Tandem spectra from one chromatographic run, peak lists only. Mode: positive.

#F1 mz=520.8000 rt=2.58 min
127.0855; 100.0
129.1015; 14.4
147.1109; 10.4
155.0795; 58.6
169.1317; 51.8
197.1272; 29.6
217.0806; 27.2
243.1329; 11.0
248.1594; 30.2
284.1603; 26.0
298.1387; 17.4
316.1494; 11.4
330.1622; 32.3
361.2412; 11.3
385.2084; 10.9
395.1909; 17.7
413.1997; 43.7
498.2908; 21.5

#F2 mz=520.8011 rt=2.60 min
127.0861; 100.0
129.1022; 14.7
130.0859; 16.0
155.0804; 50.0
169.1329; 33.5
197.1271; 28.3
217.0800; 35.5
248.1588; 18.6
252.1329; 9.6
266.1461; 10.3
284.1598; 25.8
298.1336; 16.2
330.1655; 33.8
385.2025; 11.6
395.1901; 13.3
413.2005; 41.7
414.2060; 18.3
498.2936; 14.6

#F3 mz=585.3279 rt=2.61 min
120.0753; 16.1
129.1013; 49.1
169.0935; 30.3
185.0508; 22.5
202.0812; 15.6
213.0490; 22.9
230.0740; 100.0
230.1466; 39.9
298.1395; 20.8
300.1896; 40.2
313.1607; 35.4
314.1603; 18.0
341.1558; 20.6
428.2889; 29.0
475.9910; 30.4
528.3054; 16.2
529.3329; 22.2
558.0153; 38.0

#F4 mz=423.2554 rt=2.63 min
117.0621; 24.7
123.0800; 26.8
129.1007; 40.3
147.1140; 39.6
155.1092; 25.2
156.0755; 36.8
157.0990; 24.7
173.1280; 93.5
185.1304; 33.3
187.1082; 26.3
193.0581; 29.6
201.1217; 100.0
212.1394; 27.7
244.1311; 30.8
260.1968; 33.3
272.1599; 34.0
313.2057; 35.4
338.1902; 26.6

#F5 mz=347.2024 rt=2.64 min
96.0821; 6.4
104.0784; 5.7
110.0717; 5.6
120.0780; 5.6
127.0645; 5.9
153.9879; 6.6
165.0425; 7.0
183.1203; 6.3
187.0732; 6.5
192.9228; 5.5
213.1075; 7.1
241.0361; 5.8
253.1699; 8.2
281.0305; 5.5
285.1609; 6.5
339.2072; 6.0
344.2081; 5.7
347.2020; 100.0

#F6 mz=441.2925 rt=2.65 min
129.1016; 24.0
131.1160; 39.8
143.1172; 57.8
147.1114; 59.9
155.0791; 37.6
171.1104; 77.0
172.1119; 32.6
182.0930; 33.8
200.1001; 73.5
226.1528; 45.0
242.1513; 39.2
244.1623; 100.0
245.1637; 31.7
281.1585; 26.5
282.1397; 27.9
284.1955; 31.5
299.1701; 48.7
394.2406; 20.2

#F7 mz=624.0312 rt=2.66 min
477.9871; 4.6
540.0036; 12.0
558.0139; 3.5
622.0284; 100.0

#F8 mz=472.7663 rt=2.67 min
120.0786; 49.7
129.1018; 46.9
143.1171; 66.6
168.0618; 30.6
169.1308; 100.0
175.1169; 61.1
197.1258; 32.0
215.1126; 41.1
231.1081; 34.3
232.1406; 34.0
240.0419; 32.3
242.1496; 89.4
245.1282; 67.1
299.1680; 31.4
314.1795; 51.1
368.2223; 35.1
411.2333; 51.4
428.2589; 97.1

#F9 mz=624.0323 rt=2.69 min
393.9690; 3.0
477.9866; 4.7
540.0034; 13.1
558.0144; 3.8
622.0280; 100.0

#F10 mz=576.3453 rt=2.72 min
108.0427; 15.4
129.1023; 19.4
132.0110; 8.9
156.0101; 100.0
157.0142; 16.7
158.0059; 32.7
258.1057; 8.5
271.1513; 25.0
285.0199; 22.1
286.0221; 15.6
287.0165; 68.1
288.0203; 19.5
289.0129; 11.3
290.0070; 6.9
293.1316; 12.9
295.1505; 7.0
313.1878; 6.9
329.1562; 12.7

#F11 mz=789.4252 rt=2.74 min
159.1114; 5.5
174.0591; 7.3
175.1172; 13.6
184.0722; 11.5
285.0198; 12.6
287.0169; 6.7
287.1456; 5.6
300.1653; 6.7
317.1845; 9.5
356.1607; 19.9
357.1602; 6.0
374.1661; 8.8
399.2234; 8.3
445.2302; 5.8
461.0379; 5.8
486.2752; 5.7
771.4242; 5.9
789.4265; 100.0

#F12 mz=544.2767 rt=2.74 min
120.0795; 59.5
130.0873; 32.9
147.1103; 23.8
156.0102; 100.0
171.1125; 41.8
199.1059; 23.0
201.1241; 27.4
203.1169; 77.5
230.1496; 24.5
248.1597; 62.1
267.1141; 83.3
285.0213; 68.5
287.0179; 24.9
295.1071; 23.4
349.2057; 26.8
358.1761; 24.9
428.2486; 26.8
446.2590; 86.0

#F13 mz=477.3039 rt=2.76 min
120.0796; 11.8
127.0874; 15.8
129.1033; 16.2
147.1134; 19.1
155.0800; 36.9
156.0106; 12.7
199.1801; 80.1
218.1475; 36.2
227.1728; 36.8
256.1273; 12.9
279.1228; 16.3
284.1222; 100.0
285.1281; 12.6
300.1544; 14.9
369.2135; 14.5
379.1963; 13.3
397.2085; 44.0
440.2421; 15.8

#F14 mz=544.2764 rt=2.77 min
120.0778; 16.9
129.1014; 14.7
147.1111; 19.6
156.0090; 100.0
159.0900; 16.0
175.0866; 16.9
184.0745; 42.9
203.1162; 22.2
228.1669; 15.4
267.1112; 27.8
285.0190; 33.3
286.0184; 32.0
287.0154; 33.4
313.1639; 25.2
343.1709; 15.6
349.1999; 14.8
446.2599; 25.9
477.2509; 14.4

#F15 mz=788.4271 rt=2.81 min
184.0714; 51.9
188.1379; 29.2
197.1244; 68.4
220.1081; 27.8
231.1106; 35.4
242.1484; 36.5
259.1780; 46.3
272.1586; 47.0
276.1332; 46.6
299.1721; 41.9
327.1655; 35.4
370.2093; 56.1
419.2249; 81.3
472.2600; 30.1
489.2773; 74.2
517.2737; 100.0
714.4178; 29.2
788.4153; 40.7

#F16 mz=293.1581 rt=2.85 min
78.9150; 10.6
94.0393; 9.1
95.0503; 11.5
97.0667; 9.2
100.8612; 10.3
104.9849; 10.1
119.0850; 8.9
137.0444; 100.0
157.0717; 9.8
162.0911; 8.9
171.1008; 9.1
175.0244; 10.1
211.0812; 8.6
235.0918; 9.0
237.1074; 15.7
251.1247; 8.9
251.1656; 8.9
254.0184; 9.1

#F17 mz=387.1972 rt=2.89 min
123.0419; 16.8
125.0177; 9.4
133.0624; 8.5
138.0667; 10.9
165.0870; 9.1
172.9832; 11.2
179.0605; 8.8
179.1004; 25.5
181.0820; 20.0
183.0613; 56.6
195.0981; 19.6
197.0808; 7.8
225.0737; 8.7
237.1065; 8.7
253.1436; 7.8
255.1188; 100.0
256.1198; 17.4
387.1995; 37.2

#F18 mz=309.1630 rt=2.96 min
105.0724; 16.1
113.0591; 13.9
120.0543; 12.9
127.0443; 12.8
133.9742; 12.4
137.0458; 100.0
139.0087; 16.8
139.1116; 15.7
153.0386; 80.8
154.0396; 17.4
163.0613; 89.8
194.9435; 12.4
195.0990; 30.3
207.1145; 12.9
227.1317; 17.0
239.0913; 14.1
307.1510; 17.9
309.1637; 22.4

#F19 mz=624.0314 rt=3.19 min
475.9921; 3.4
477.9865; 4.6
540.0042; 11.8
558.0153; 4.1
622.0284; 100.0

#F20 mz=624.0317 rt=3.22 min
393.9681; 3.4
455.9857; 3.4
475.9916; 3.9
477.9874; 5.1
540.0036; 12.6
558.0148; 4.3
622.0285; 100.0

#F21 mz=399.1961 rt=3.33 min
115.9600; 100.0
118.9918; 13.6
123.0404; 19.5
123.0832; 17.7
129.0987; 14.6
157.1027; 14.1
169.0621; 32.2
176.0266; 14.6
181.0867; 20.0
184.0704; 14.6
204.0312; 50.7
206.0286; 41.9
220.0254; 51.2
222.0243; 33.5
229.9325; 13.8
261.1067; 13.1
267.9922; 21.5
373.9609; 15.1

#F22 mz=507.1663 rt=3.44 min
105.0683; 7.3
133.0640; 99.9
134.0655; 8.0
189.0205; 72.6
190.0236; 11.8
207.0309; 83.9
208.0364; 12.2
225.0409; 100.0
226.0434; 11.6
243.0522; 83.9
244.0540; 8.3
265.1449; 7.2
282.0689; 13.8
328.0740; 7.4
339.0870; 20.0
357.0985; 23.5
375.1075; 44.7
376.1142; 9.9

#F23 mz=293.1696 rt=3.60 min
128.0611; 5.8
129.0695; 12.9
158.9753; 100.0
159.9788; 9.3
160.9726; 74.8
161.9749; 4.2
162.9689; 6.5
275.0375; 4.5

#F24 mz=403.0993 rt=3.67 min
115.9617; 20.5
124.9048; 12.7
129.0697; 25.8
135.1433; 13.1
146.8358; 12.4
158.9331; 11.7
158.9752; 100.0
161.0038; 13.4
176.9825; 11.5
177.0089; 12.4
235.1611; 17.2
239.0698; 11.7
246.9183; 15.1
251.1238; 12.0
275.0385; 47.9
296.9755; 13.6
339.2256; 13.3
341.2418; 11.9

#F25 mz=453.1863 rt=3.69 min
121.0911; 15.7
133.0693; 15.0
153.0840; 11.8
157.0866; 11.8
158.9807; 20.7
159.0935; 11.8
169.0244; 12.0
183.0093; 13.3
207.0917; 11.8
233.1142; 12.2
237.1405; 13.9
263.1888; 13.3
273.0210; 13.3
313.2051; 11.8
334.8284; 13.1
355.2183; 12.4
375.0782; 20.3
453.1846; 100.0

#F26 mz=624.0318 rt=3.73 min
475.9904; 3.3
477.9869; 4.7
540.0041; 10.9
558.0145; 3.6
622.0281; 100.0

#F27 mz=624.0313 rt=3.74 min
393.9690; 3.3
477.9871; 5.1
540.0038; 12.1
558.0140; 3.9
622.0283; 100.0

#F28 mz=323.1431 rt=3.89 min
105.0704; 13.2
123.0435; 12.8
133.0625; 22.2
137.0961; 13.2
137.9702; 14.2
139.0153; 18.0
140.9986; 15.2
145.1026; 14.2
147.0803; 22.6
171.1243; 13.6
181.0682; 100.0
190.1225; 13.8
205.0382; 20.6
209.1047; 14.4
220.0763; 25.0
237.1309; 50.8
255.0618; 13.2
287.0439; 13.6

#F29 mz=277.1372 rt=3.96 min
109.1050; 9.4
133.0647; 9.7
136.0448; 9.8
140.9972; 11.6
149.0199; 20.6
155.0836; 9.0
156.0927; 9.3
158.9746; 17.0
163.1415; 8.7
170.9576; 17.7
181.0927; 9.1
186.0968; 9.5
193.1116; 9.9
201.0398; 17.5
211.9754; 16.0
222.1099; 8.8
271.0742; 9.3
277.1364; 100.0

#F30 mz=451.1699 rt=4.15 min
129.0688; 25.4
133.0666; 34.2
134.0675; 34.4
149.0942; 19.6
150.1056; 13.8
172.9545; 15.0
184.0704; 12.6
223.0700; 15.0
239.1038; 12.6
259.1671; 14.4
261.0746; 14.2
279.1312; 14.6
311.9476; 13.2
321.1694; 14.6
359.2437; 19.6
386.1338; 13.2
400.8489; 12.6
451.1711; 100.0

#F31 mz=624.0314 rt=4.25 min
393.9684; 3.6
475.9924; 3.0
477.9869; 5.4
540.0046; 14.0
558.0142; 4.8
622.0288; 100.0

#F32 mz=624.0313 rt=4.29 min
477.9876; 4.8
540.0040; 12.5
558.0142; 3.9
622.0284; 100.0

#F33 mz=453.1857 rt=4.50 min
96.0452; 3.3
110.0300; 3.4
123.0392; 3.6
134.0665; 3.3
135.0782; 4.3
163.1077; 4.2
168.0157; 3.8
184.0732; 3.2
251.0952; 3.3
287.1133; 5.6
300.1494; 2.7
303.1218; 3.4
307.2329; 2.8
308.1537; 2.8
319.1129; 6.0
323.2290; 2.7
353.0865; 2.8
453.1876; 100.0

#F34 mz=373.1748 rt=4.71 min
175.0146; 100.0
189.0156; 7.2
197.0844; 16.7
203.1036; 7.4
213.0270; 12.2
215.0946; 12.2
221.9788; 7.1
229.9185; 7.1
233.1061; 11.9
243.0410; 11.0
243.9383; 7.5
279.9747; 11.8
299.1205; 7.6
311.9441; 7.3
317.1133; 30.8
319.1117; 8.4
355.9508; 11.1
357.1768; 7.5

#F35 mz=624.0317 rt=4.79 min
393.9686; 3.7
475.9929; 3.1
477.9874; 5.2
540.0039; 11.5
558.0142; 3.9
622.0285; 100.0

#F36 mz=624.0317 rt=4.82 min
477.9866; 5.1
540.0038; 13.0
558.0143; 4.1
622.0287; 100.0

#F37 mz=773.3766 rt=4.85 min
175.0137; 8.5
231.0759; 6.3
275.0648; 5.2
331.1292; 100.0
332.1320; 16.4
387.1909; 64.8
388.1947; 17.3
389.1947; 3.2
409.1694; 3.1

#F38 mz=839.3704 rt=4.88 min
98.9875; 8.3
184.0720; 13.6
288.1564; 8.9
327.1476; 8.4
351.0238; 9.8
384.1369; 9.4
405.1986; 9.5
421.2516; 10.7
425.2328; 10.7
427.2599; 9.2
435.7057; 8.4
437.1948; 32.7
437.2630; 9.1
438.2000; 9.9
453.1866; 100.0
454.1860; 14.4
455.1578; 9.2
653.5500; 9.0

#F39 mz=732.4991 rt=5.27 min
49.0032; 4.6
148.1927; 5.0
184.0725; 41.0
280.2972; 4.7
282.2755; 11.0
292.2231; 5.7
300.2866; 22.1
301.2888; 6.9
318.2984; 100.0
319.3037; 28.0
320.3007; 4.7
437.1912; 16.3
438.1931; 5.3
488.7576; 4.5
499.1570; 4.4
531.2137; 6.4
633.1440; 4.5
645.8413; 4.3

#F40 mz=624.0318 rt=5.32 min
393.9681; 3.2
477.9866; 4.6
540.0045; 12.4
558.0144; 4.1
622.0280; 100.0

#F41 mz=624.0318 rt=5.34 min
393.9685; 3.2
477.9873; 4.4
540.0045; 12.0
558.0139; 3.4
622.0284; 100.0

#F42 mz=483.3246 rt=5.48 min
104.1069; 16.8
124.9989; 8.6
166.0624; 3.9
184.0723; 100.0
185.0744; 6.8
186.0780; 3.1
258.1084; 4.1
299.2558; 10.3
339.2757; 6.0
464.3130; 5.7
483.3273; 4.6

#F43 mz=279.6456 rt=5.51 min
98.9826; 22.3
112.9939; 17.2
118.9189; 23.2
124.9981; 55.5
128.9851; 31.4
135.9219; 19.6
136.9294; 60.4
154.9387; 22.0
162.9470; 58.4
163.9551; 17.7
166.0621; 47.5
180.9581; 26.5
181.0257; 28.0
184.0723; 100.0
198.9667; 28.5
240.0991; 41.9
252.2685; 17.7
264.2714; 30.7

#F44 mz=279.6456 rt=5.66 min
104.1073; 23.6
112.9892; 28.7
118.9198; 27.7
124.9977; 26.3
130.9990; 15.5
136.9297; 52.0
162.9454; 54.2
166.0596; 12.0
180.9551; 45.9
181.0241; 10.7
184.0723; 100.0
198.9685; 20.3
210.9672; 14.2
216.9759; 12.0
228.9770; 14.2
240.0979; 14.8
252.2674; 11.5
264.2664; 19.9

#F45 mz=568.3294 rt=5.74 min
104.1053; 20.0
124.9976; 7.5
184.0697; 100.0
185.0727; 5.8
507.2415; 4.5
550.3178; 4.6
568.3299; 15.4

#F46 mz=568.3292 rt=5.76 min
104.1047; 20.8
124.9971; 3.5
166.0618; 3.8
184.0694; 100.0
185.0728; 11.8
258.1045; 5.1
507.2379; 3.2
550.3182; 3.3
551.3306; 3.1
568.3301; 16.5

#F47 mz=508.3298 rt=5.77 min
95.0825; 3.1
98.9833; 5.2
104.1049; 29.1
124.9969; 16.1
135.1154; 3.9
140.0699; 3.6
155.0062; 3.6
173.0220; 4.1
181.0236; 3.5
184.0699; 100.0
185.0718; 10.8
258.1045; 3.5
325.2672; 4.3
337.2679; 21.7
338.2722; 4.8
339.2650; 3.5
490.3177; 6.5
508.3313; 18.8

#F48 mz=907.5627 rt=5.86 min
216.0578; 4.2
282.2727; 5.9
313.2677; 100.0
314.2707; 19.3
393.2317; 8.1
436.2732; 20.2
437.2757; 4.6
454.2843; 70.9
455.2877; 15.0

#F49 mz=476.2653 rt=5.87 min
120.9638; 6.4
194.9980; 18.1
210.9628; 4.8
290.9268; 6.6
308.9368; 5.5
313.2664; 46.8
314.2701; 14.1
337.2671; 6.0
353.2556; 8.8
354.2605; 6.3
415.2129; 14.7
416.2150; 5.4
431.1748; 5.6
433.2234; 100.0
434.2272; 21.2
435.2290; 5.4
449.1893; 4.7
476.2648; 7.5

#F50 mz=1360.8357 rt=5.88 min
184.0695; 7.2
216.0538; 5.3
313.2653; 39.5
314.2720; 10.2
436.2740; 33.7
437.2747; 7.3
454.2828; 100.0
454.3583; 4.5
455.2869; 31.9
456.2868; 8.6
496.3328; 13.0
518.3109; 4.5
908.5526; 4.2

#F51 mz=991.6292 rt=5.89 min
104.1024; 21.4
184.0651; 36.2
478.3073; 9.2
496.3201; 100.0
497.3215; 46.1
498.3228; 7.5
991.6292; 23.3

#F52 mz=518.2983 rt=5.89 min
104.1022; 32.6
146.9745; 22.0
184.0643; 5.1
313.2585; 22.0
314.2625; 4.2
459.2274; 100.0
460.2302; 19.3
461.2331; 3.4
478.3047; 3.1
518.2977; 14.1

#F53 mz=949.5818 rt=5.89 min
104.1019; 11.9
184.0646; 25.1
478.3072; 5.8
496.3175; 100.0
497.3201; 24.4
498.3226; 4.7

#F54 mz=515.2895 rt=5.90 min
104.1023; 33.7
146.9744; 20.0
162.9375; 3.0
180.9482; 3.1
184.0646; 4.2
313.2583; 25.0
415.2017; 3.5
459.2276; 100.0
460.2308; 10.4
478.3066; 10.4

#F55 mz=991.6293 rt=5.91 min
104.1025; 31.9
184.0652; 47.8
185.0673; 4.1
478.3061; 19.2
479.3085; 4.2
496.3195; 100.0
497.0493; 5.2
497.3204; 80.6
498.3213; 11.8
510.3297; 4.0
599.4105; 3.6
991.6266; 30.7

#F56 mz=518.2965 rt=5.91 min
104.1018; 28.3
146.9741; 18.7
313.2570; 20.6
314.2605; 4.5
459.2259; 100.0
460.2288; 18.2
518.2964; 10.1

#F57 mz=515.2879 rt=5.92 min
104.1017; 34.7
146.9739; 22.0
162.9376; 3.8
180.9480; 3.0
184.0636; 4.9
313.2578; 26.4
314.2609; 3.3
459.2253; 100.0
460.2286; 8.1
478.3048; 9.0

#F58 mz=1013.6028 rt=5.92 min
104.1016; 47.6
184.0632; 5.3
459.2250; 36.8
460.2283; 9.0
496.3146; 7.5
510.3295; 4.4
515.2870; 3.9
518.2961; 100.0
519.2993; 28.2
520.3026; 7.1
762.9438; 3.6
1013.6033; 15.0

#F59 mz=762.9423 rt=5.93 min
104.1016; 96.9
184.0639; 100.0
185.0670; 4.8
240.0901; 6.6
313.2573; 6.1
314.2581; 4.8
459.2263; 31.6
460.2277; 12.5
478.2360; 4.6
478.3046; 15.4
485.7528; 8.3
496.3127; 8.3
510.3282; 4.8
515.2878; 25.2
515.7899; 16.9
516.2864; 4.6
518.2941; 26.8
762.9376; 11.1

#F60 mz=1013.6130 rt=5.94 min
104.1028; 38.4
105.1052; 3.6
184.0650; 4.8
459.2292; 39.1
460.2345; 10.9
496.3201; 7.8
510.3344; 3.2
515.2929; 4.3
518.3010; 100.0
519.3039; 27.6
520.3077; 5.4
1013.6143; 11.3

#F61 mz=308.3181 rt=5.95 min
95.0159; 11.7
104.1027; 27.1
105.1034; 11.7
112.9878; 24.9
118.9225; 17.6
120.9207; 11.8
124.9971; 19.1
139.0241; 19.1
140.0228; 13.0
162.9379; 27.2
169.9838; 15.2
170.0408; 12.7
180.9491; 16.2
184.0660; 100.0
192.9524; 15.4
228.9708; 15.7
233.1402; 23.0
288.1461; 12.9

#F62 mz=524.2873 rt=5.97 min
95.0837; 3.2
98.9825; 8.1
106.0486; 4.2
109.0986; 3.8
121.0987; 3.2
135.1126; 4.7
149.1300; 3.1
155.0062; 26.9
173.0179; 13.6
184.0690; 19.9
185.0749; 3.1
247.2382; 5.5
265.2470; 7.8
266.2522; 3.2
306.2724; 3.6
339.2823; 100.0
340.2850; 26.9
352.2766; 11.8

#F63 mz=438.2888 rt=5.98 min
68.8825; 7.0
98.9810; 12.2
140.0633; 8.5
142.0209; 7.2
152.0762; 5.1
160.1208; 4.9
179.0591; 4.9
184.0709; 8.2
266.2775; 100.0
266.3319; 5.1
267.2825; 22.3
268.2899; 5.0
284.2872; 28.5
285.2984; 11.1
310.2039; 5.5
364.2511; 8.4
420.2769; 8.4
438.2890; 16.4

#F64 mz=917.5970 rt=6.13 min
155.0099; 4.4
216.0626; 5.8
266.2827; 13.5
284.2940; 8.1
308.2930; 6.9
339.2884; 100.0
340.2912; 18.9
341.2939; 3.1
419.2531; 7.2
420.2845; 7.5
438.2962; 52.9
439.2995; 12.7
462.2960; 25.7
463.3002; 6.1
480.3078; 83.3
481.3101; 19.6
482.3108; 3.8

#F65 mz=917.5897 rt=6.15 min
155.0074; 6.4
216.0602; 6.0
265.2498; 4.1
266.2806; 16.2
267.2844; 4.0
284.2907; 9.9
308.2895; 7.8
339.2854; 100.0
340.2887; 21.9
419.2492; 7.9
420.2809; 8.1
438.2923; 70.4
439.2944; 13.4
462.2924; 24.1
463.2941; 4.9
480.3032; 71.5
481.3052; 22.2
482.3104; 4.7

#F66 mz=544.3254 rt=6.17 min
104.1043; 23.1
146.9781; 24.2
184.0686; 5.9
339.2808; 13.8
340.2846; 4.4
485.2522; 100.0
486.2567; 25.7
487.2577; 4.2
544.3246; 14.5

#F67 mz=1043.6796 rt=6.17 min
104.1044; 12.2
184.0687; 19.8
504.3319; 4.6
522.3438; 100.0
523.3465; 26.7
524.3495; 4.8
1043.6788; 11.5

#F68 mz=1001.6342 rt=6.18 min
104.1044; 12.4
184.0686; 20.2
480.3328; 17.9
481.3372; 3.4
504.3298; 5.5
522.3433; 100.0
523.3452; 29.0
524.3488; 5.7

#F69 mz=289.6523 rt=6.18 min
98.9800; 15.2
102.0909; 16.8
104.1059; 12.3
124.9975; 41.3
151.0038; 19.2
162.9419; 18.2
169.9104; 14.4
170.9096; 12.6
184.0690; 100.0
193.0196; 17.5
196.9238; 19.6
199.9310; 25.3
214.9434; 13.8
236.9769; 14.3
237.9875; 17.2
240.0912; 21.8
255.9978; 38.6
259.0061; 16.8

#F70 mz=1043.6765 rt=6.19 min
104.1043; 11.7
184.0680; 22.5
504.3302; 5.1
522.3427; 100.0
523.3444; 27.3
524.3460; 4.2
1043.6749; 10.1

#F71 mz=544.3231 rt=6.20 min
104.1040; 24.6
146.9773; 19.8
184.0668; 4.0
339.2798; 14.8
340.2810; 3.6
441.2239; 3.0
485.2507; 100.0
486.2536; 24.5
487.2557; 5.0
544.3223; 13.9

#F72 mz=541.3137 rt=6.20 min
104.1041; 33.5
146.9765; 21.1
184.0679; 8.9
339.2786; 19.6
441.2269; 3.5
475.1982; 3.6
485.2505; 100.0
486.2523; 10.6
504.3296; 6.8
541.3135; 3.7

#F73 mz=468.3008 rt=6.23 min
56.9213; 4.8
100.9917; 4.6
124.0141; 4.8
135.1209; 6.0
142.0184; 4.7
155.0050; 7.3
170.7869; 4.8
184.0673; 8.9
235.1675; 4.9
265.1047; 5.3
290.1504; 4.7
296.2913; 16.8
297.2919; 7.5
327.2820; 100.0
328.2861; 17.3
329.2827; 5.5
337.2705; 8.5
427.8444; 5.1

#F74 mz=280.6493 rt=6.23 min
50.0419; 10.8
104.1042; 12.9
112.9889; 43.6
118.9183; 50.3
122.1024; 15.8
123.0817; 11.3
124.9976; 13.0
136.9279; 100.0
150.0210; 12.7
150.1305; 13.1
154.9403; 48.8
162.9448; 20.3
172.9478; 17.3
184.0686; 17.3
190.9560; 12.7
192.9522; 58.9
210.9633; 37.9
228.9776; 14.0

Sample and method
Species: Homo sapiens
Instrument: maXis
Preparation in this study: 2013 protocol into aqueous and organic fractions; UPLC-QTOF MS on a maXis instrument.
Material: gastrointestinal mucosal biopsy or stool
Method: organic extract, maXis
Data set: Human dataset
Keywords: Human, Gastrointestinal tract
MassIVE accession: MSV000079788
